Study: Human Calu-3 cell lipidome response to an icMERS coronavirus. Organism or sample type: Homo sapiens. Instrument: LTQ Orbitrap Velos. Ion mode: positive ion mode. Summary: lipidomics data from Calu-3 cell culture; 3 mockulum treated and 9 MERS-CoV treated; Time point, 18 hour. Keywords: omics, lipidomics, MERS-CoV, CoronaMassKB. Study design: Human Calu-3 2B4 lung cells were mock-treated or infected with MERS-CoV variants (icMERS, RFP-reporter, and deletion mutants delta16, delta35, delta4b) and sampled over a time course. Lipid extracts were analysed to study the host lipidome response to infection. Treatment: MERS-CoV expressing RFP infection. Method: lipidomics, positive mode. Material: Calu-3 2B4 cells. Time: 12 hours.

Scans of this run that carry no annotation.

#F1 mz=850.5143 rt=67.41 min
125.0000/31;146.9818/145;184.0733/999;274.9700/54;576.5072/36;645.6180/70;667.5973/51;791.5930/226

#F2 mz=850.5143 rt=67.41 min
183.9453/91;551.5392/37;576.5184/127;577.5533/46;651.6457/46;709.6453/51;791.6416/999;807.5869/86;831.7564/33;832.7541/100;833.7535/43

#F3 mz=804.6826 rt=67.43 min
183.9915/999;605.6147/236;663.7516/44;786.7875/44

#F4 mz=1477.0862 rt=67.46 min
600.5890/53;601.5955/352;602.6193/335;604.6619/49;850.6804/43;857.6185/45;858.6649/59;873.5562/174;874.5730/211;875.5464/855;876.5389/999;877.5247/84;878.5917/75;882.6761/40;899.6335/57;900.5616/71;901.5746/70;902.5562/72

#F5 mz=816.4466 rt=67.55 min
183.9918/999;184.9517/71;476.5380/34;477.4760/37;478.5824/38;559.5698/38;631.7455/54;675.7822/439;718.7790/31;755.8250/35;756.6405/57;757.5792/176;773.6718/43;797.8275/178;798.8017/277;799.7446/159

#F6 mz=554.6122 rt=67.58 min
283.3193/17;296.3319/343;297.3349/448;298.3385/55;300.3265/43;301.3299/48;535.6021/229;536.6049/66;554.6148/999

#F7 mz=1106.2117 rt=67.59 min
296.3321/70;297.3354/47;552.6097/602;553.6124/999;554.6151/453;555.6169/59

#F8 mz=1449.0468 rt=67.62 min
573.6367/172;574.6426/154;575.6665/325;600.7147/128;601.5876/295;602.6245/143;846.6564/211;847.7374/430;848.6748/171;849.5835/794;850.6599/218;855.7017/284;872.5737/247;873.5966/605;874.5991/398;875.6053/999;876.7051/325;1431.3862/222

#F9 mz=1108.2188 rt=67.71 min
296.3315/36;297.3347/52;552.6088/172;553.6119/658;554.6145/999;555.6169/672;556.6204/180

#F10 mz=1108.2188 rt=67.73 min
552.7802/208;553.7927/734;554.7438/999;555.7050/588;556.6942/129

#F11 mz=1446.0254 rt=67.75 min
575.5588/177;601.5714/66;827.5029/157;843.5215/96;845.5903/204;853.5490/509;854.6389/115;871.5464/999;872.6113/237;873.6459/61;879.6064/231;881.9312/80;894.9639/74;897.7223/95;899.6832/55;1386.2771/81;1427.4569/135;1428.3182/154

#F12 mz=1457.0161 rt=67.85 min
603.6105/184;604.7652/115;607.5963/76;854.6327/74;855.7408/130;878.7909/111;879.6152/164;880.6613/131;882.8663/119;897.5792/89;905.7778/189;906.8336/999;1263.5977/190;1384.0317/101;1397.3082/76;1400.1869/90;1439.3439/189;1440.1497/343

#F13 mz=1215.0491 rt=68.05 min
552.7734/446;574.6465/137;621.3726/121;663.2878/131;826.8507/116;852.9254/164;902.8522/120;905.5175/125;1124.9136/102;1155.1958/187;1157.1747/110;1157.9558/95;1170.9768/97;1179.6703/181;1182.9594/115;1184.8674/128;1197.2161/999;1198.1005/431

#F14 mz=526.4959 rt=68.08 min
507.6981/999

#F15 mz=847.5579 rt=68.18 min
183.9960/537;185.0365/111;322.1147/60;339.4124/87;367.4031/77;562.6210/181;563.7104/225;590.6754/370;591.6786/436;618.5162/95;661.6772/75;662.7297/626;714.7451/81;787.1440/109;787.7842/173;788.7485/164;829.0310/687;829.9439/999

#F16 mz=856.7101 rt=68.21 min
183.9826/999;554.5413/54;555.4855/58;580.6213/102;581.5948/148;592.5593/30;838.8904/51;839.7648/43

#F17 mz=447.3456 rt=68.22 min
85.0718/292;99.0461/226;141.0519/886;148.9783/104;289.1229/999;307.1737/379;429.4090/53

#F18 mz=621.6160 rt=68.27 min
141.0507/212;183.0677/202;197.1857/210;211.1833/188;225.2291/255;239.2038/349;253.2089/184;297.2998/321;309.3247/348;347.4248/344;365.3780/511;509.2936/185;565.2894/416;579.6566/168;585.5540/178;602.7144/440;603.7033/999;604.7258/212

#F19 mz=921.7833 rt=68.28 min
146.9819/193;184.0734/377;185.0766/37;247.2054/41;370.4036/69;552.5101/64;552.6077/999;639.1430/68;716.6635/56;737.6421/42;738.6461/104

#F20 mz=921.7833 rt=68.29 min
465.5217/59;493.4236/76;521.5821/70;522.5748/64;551.6990/58;552.7389/999;593.6890/74;617.5283/72;639.2100/152;647.6524/162;648.6328/245;693.5867/58;738.7053/87;861.7333/204;862.7632/459;902.9885/73;903.9384/191;905.0258/77

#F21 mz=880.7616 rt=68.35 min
184.0000/132;553.5753/32;579.5500/503;581.5854/141;605.6595/999;820.7749/186;821.7397/261;863.0666/54;863.8112/111

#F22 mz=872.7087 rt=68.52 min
184.0185/999;543.4881/163;544.6075/107;573.4968/64;599.6266/62;615.6221/112;616.5458/80;617.5349/151;618.5515/100;643.6666/111;644.5892/138;687.7109/134;812.7914/63;813.7063/110;814.8961/82;854.0197/108;854.9536/242;855.6543/86

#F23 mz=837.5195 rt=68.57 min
339.9980/158;445.4798/586;463.4658/999;777.6857/33;778.6737/131;818.8564/31;820.2590/121

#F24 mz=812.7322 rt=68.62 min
207.9067/45;474.3835/59;537.5675/999;539.5044/133;553.5769/49;605.6260/38;627.5928/165;725.6302/46;752.7549/36;753.6727/122;754.7344/37;793.9318/45;794.9065/138;795.7767/208

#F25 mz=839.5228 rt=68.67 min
340.1692/144;341.1454/84;342.0870/68;445.5343/500;446.5021/321;447.5385/652;463.4843/966;464.5342/547;465.5276/999;563.7605/52;564.6238/162;762.5455/186;779.5927/131;780.6541/353;792.5012/216;796.7289/48;820.8042/84;822.2487/433

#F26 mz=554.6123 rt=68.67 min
296.3321/302;297.3352/396;298.3387/50;300.3268/35;301.3300/46;535.6024/230;536.6055/56;554.6151/999

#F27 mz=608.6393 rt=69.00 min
284.3020/226;285.3188/233;296.3231/91;300.3443/253;328.3885/121;340.3775/222;341.3969/301;342.3865/60;356.4261/211;357.4294/67;370.4283/198;496.3943/71;550.6813/61;551.5804/93;552.4362/524;589.9240/92;590.8457/677;591.6749/999

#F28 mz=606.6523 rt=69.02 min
266.2606/38;267.2867/45;284.2366/901;298.3341/39;300.3636/207;326.3534/52;340.3467/999;341.3674/56;356.3960/367;396.4480/66;546.5320/39;548.4971/43;551.3687/203;564.6771/38;570.8513/45;588.0195/70;588.6505/361;589.5956/224

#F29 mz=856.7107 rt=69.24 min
184.0074/999;287.2552/38;313.3082/35;509.5735/148;523.5694/119;535.5454/406;537.5336/47;571.5355/48;583.6393/73;597.5882/73;611.6818/139;625.6167/35;769.7357/35;796.7540/52;797.7740/52;838.0272/43;838.9608/94;839.8386/485

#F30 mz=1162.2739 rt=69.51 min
580.6396/430;581.6433/999;582.6462/710;583.6490/140

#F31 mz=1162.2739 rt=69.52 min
581.1519/999;581.8416/946;582.5654/767;583.6142/31

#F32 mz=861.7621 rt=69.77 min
95.0853/34;124.9999/72;184.0734/999;185.0770/284;186.0777/169

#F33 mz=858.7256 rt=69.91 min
183.9564/999;537.5143/418;549.5211/173;559.5308/78;561.5264/112;563.5667/97;573.4725/66;577.5593/83;585.5755/113;587.5488/76;589.5760/89;599.5558/71;601.5841/73;603.5886/151;613.5236/70;823.8082/68;841.0541/149;841.8080/463

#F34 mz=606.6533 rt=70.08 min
294.3570/149;588.0766/62;588.7797/999;589.7518/195

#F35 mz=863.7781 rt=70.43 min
92.0408/357;95.0856/626;106.0722/438;109.1002/516;130.0144/362;192.1108/411;196.8552/381;217.0030/367;247.7797/387;313.2522/975;386.1264/381;400.0876/461;490.7783/379;533.4709/737;551.4856/999;670.8292/486;809.8121/412

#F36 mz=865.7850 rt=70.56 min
93.9917/159;123.1169/235;130.1075/171;184.0730/217;185.1024/160;189.1021/202;244.1551/189;274.2587/185;325.7153/206;329.1711/215;356.7300/178;378.0727/237;578.1738/212;586.7119/168;682.6454/262;753.6302/999;801.6319/171;809.6804/413

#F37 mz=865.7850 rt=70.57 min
523.5619/183;527.5206/183;549.5518/296;551.6655/166;552.8439/189;565.5530/150;577.3729/172;583.5439/278;608.8928/130;609.6183/399;611.6575/170;753.8015/226;805.7295/226;806.6702/314;807.8256/188;809.7144/999;847.9172/982;848.9973/147

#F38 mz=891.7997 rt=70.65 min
549.5369/460;551.6699/222;552.5956/234;559.5963/270;575.6301/327;577.6495/468;587.6003/194;599.6736/202;607.6324/238;609.6617/333;621.5804/349;635.5620/999;649.5838/432;831.7949/400;833.3512/382;873.1758/339;873.8823/735;874.7400/579

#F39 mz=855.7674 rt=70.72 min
509.6036/253;510.5996/382;570.6734/73;571.5902/275;572.5582/563;573.6066/350;574.6199/221;575.7267/91;597.6086/349;598.6116/999;599.6038/611;600.6044/438;601.6305/224;626.6094/175;627.6469/103;796.7607/101;837.8562/101;838.8597/220

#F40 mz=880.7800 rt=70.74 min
536.5846/144;576.6636/75;577.6484/77;579.5969/77;596.6009/64;597.6019/510;598.6190/999;599.6031/667;600.6052/454;601.6193/216;602.6003/67;623.6046/260;624.6178/661;625.6111/467;626.6035/343;627.6987/131;822.7480/215;864.8630/88

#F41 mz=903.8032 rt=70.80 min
573.6094/80;577.6041/65;578.6526/139;579.6326/135;580.6542/80;601.6617/125;602.6572/389;603.6278/677;604.6432/630;605.6326/228;606.6472/198;619.6237/109;629.6616/127;630.6502/153;647.6031/204;868.8950/127;886.2072/134;886.9177/999

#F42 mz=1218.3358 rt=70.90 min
608.6720/435;609.6746/999;610.6777/659;611.6815/105

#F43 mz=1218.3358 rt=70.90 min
609.1338/910;609.9015/999;610.6669/412

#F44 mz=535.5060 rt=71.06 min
121.0395/210;123.1239/211;135.0602/303;137.0771/223;149.0514/206;177.1203/177;223.2424/184;225.2704/314;237.2295/300;263.3269/201;281.2334/616;289.3037/420;295.2629/342;307.2958/999;313.3423/264;475.4810/179;481.5440/817;517.5319/728

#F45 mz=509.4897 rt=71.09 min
99.0283/101;113.0196/90;126.9664/99;141.0141/152;155.0220/133;169.1539/115;183.1175/75;211.1998/90;225.1847/285;253.1953/58;263.2332/153;269.2794/143;281.2273/492;449.4636/92;451.0040/953;452.0764/100;491.1257/999;492.2952/175

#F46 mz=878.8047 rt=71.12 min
577.8871/426;578.7325/999;579.6119/739;603.7575/150;604.6984/434;605.6480/361;860.9346/81;861.9029/187

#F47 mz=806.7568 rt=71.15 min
109.1010/55;123.0616/31;125.0003/52;142.1228/49;184.0733/999;185.0768/74;186.0771/41;217.1230/56;252.8240/33;267.2680/232;268.2726/118;296.3325/42;486.0228/35

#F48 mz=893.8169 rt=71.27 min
534.9161/208;535.6138/192;551.6588/434;553.5305/209;577.5921/716;580.6721/170;593.7186/182;605.7906/179;609.5399/456;611.6514/383;615.5270/172;623.5630/154;637.6531/292;699.6843/150;833.0947/229;833.9026/195;875.8902/999;876.9608/284

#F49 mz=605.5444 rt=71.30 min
135.0370/112;149.0496/94;151.0808/62;163.0940/55;247.2403/243;248.2292/175;265.2560/999;266.2203/770;267.2238/169;293.2505/51;321.2611/222;322.2941/201;339.3061/125;340.3057/145;341.3266/62;530.5590/210;531.5711/91;548.5753/55

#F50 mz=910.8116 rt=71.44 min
313.2941/63;564.6742/91;565.6552/78;579.6835/84;600.5857/65;604.6766/67;605.6528/92;624.6093/107;625.5909/457;626.6210/846;627.6076/999;628.5997/355;629.7073/103;652.7101/65;653.6341/136;654.7032/79;892.9053/185;893.8795/101

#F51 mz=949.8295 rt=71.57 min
313.2692/320;369.3461/199;577.5618/180;578.5406/220;591.5243/150;603.5648/201;604.5765/352;619.6978/609;653.6102/212;665.4230/594;667.6343/246;693.5283/141;889.8105/160;891.9750/150;914.8786/160;931.1639/381;931.9275/871;932.8787/999

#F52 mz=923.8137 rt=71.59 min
313.2212/141;577.6156/307;578.6210/461;593.6312/235;612.6151/122;618.6154/109;625.6641/323;626.5873/542;627.6424/166;639.5925/693;640.6212/999;641.5982/280;651.7488/98;652.7311/104;653.6492/205;865.7843/174;906.0057/374;906.8790/402

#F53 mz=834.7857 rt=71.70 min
124.9996/48;184.0732/999;185.0769/191;186.0778/66

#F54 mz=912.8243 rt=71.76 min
315.2623/91;316.2736/38;563.5860/115;564.6151/317;565.5914/288;579.5434/113;580.6744/81;612.6144/120;613.5970/146;627.6284/137;628.5939/94;652.5720/46;653.6369/62;655.6068/88;656.6155/63;893.8425/60;894.9613/177;895.8430/999

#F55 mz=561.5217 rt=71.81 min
121.0175/125;123.0122/140;135.0755/214;137.0446/166;149.0653/172;151.1602/93;163.1107/155;177.1022/146;191.1461/115;205.2003/136;219.1607/123;237.2017/120;279.3503/100;289.2896/486;295.3060/134;305.3068/103;307.3137/999;543.6136/262

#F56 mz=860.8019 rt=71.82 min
184.0733/999;185.0771/230;186.0778/55;267.2680/38

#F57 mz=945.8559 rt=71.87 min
95.0858/999;95.1191/379;109.1021/615;123.1165/426;149.8408/386;158.9311/451;309.2844/611;313.2504/667;467.1671/378;621.5563/509;643.5441/585;644.5663/719;645.5718/977;646.5788/610;663.1544/449;757.6714/453;910.9039/449;918.1497/430

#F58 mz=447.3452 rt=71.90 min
85.0164/304;99.0364/222;141.0487/909;148.9765/112;288.1495/70;289.1776/999;307.2177/407;429.4315/82;431.1789/30

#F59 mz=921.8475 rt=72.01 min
577.5750/416;579.5753/345;591.6423/160;592.7932/328;593.6324/301;605.6518/203;620.6291/216;621.7689/256;622.7281/243;637.6161/233;639.5945/183;665.7199/253;809.8868/182;861.8037/190;865.8295/999;903.1667/217;903.9987/561;904.8486/195

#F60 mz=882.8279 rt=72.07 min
551.6212/88;552.5854/147;577.5820/139;578.6091/270;579.5935/719;580.5952/999;581.5965/967;582.6009/615;583.6061/368;599.5294/914;601.5777/602;605.6238/122;606.5916/141;607.6383/497;608.6163/667;609.6242/455;627.5798/797;865.8438/197
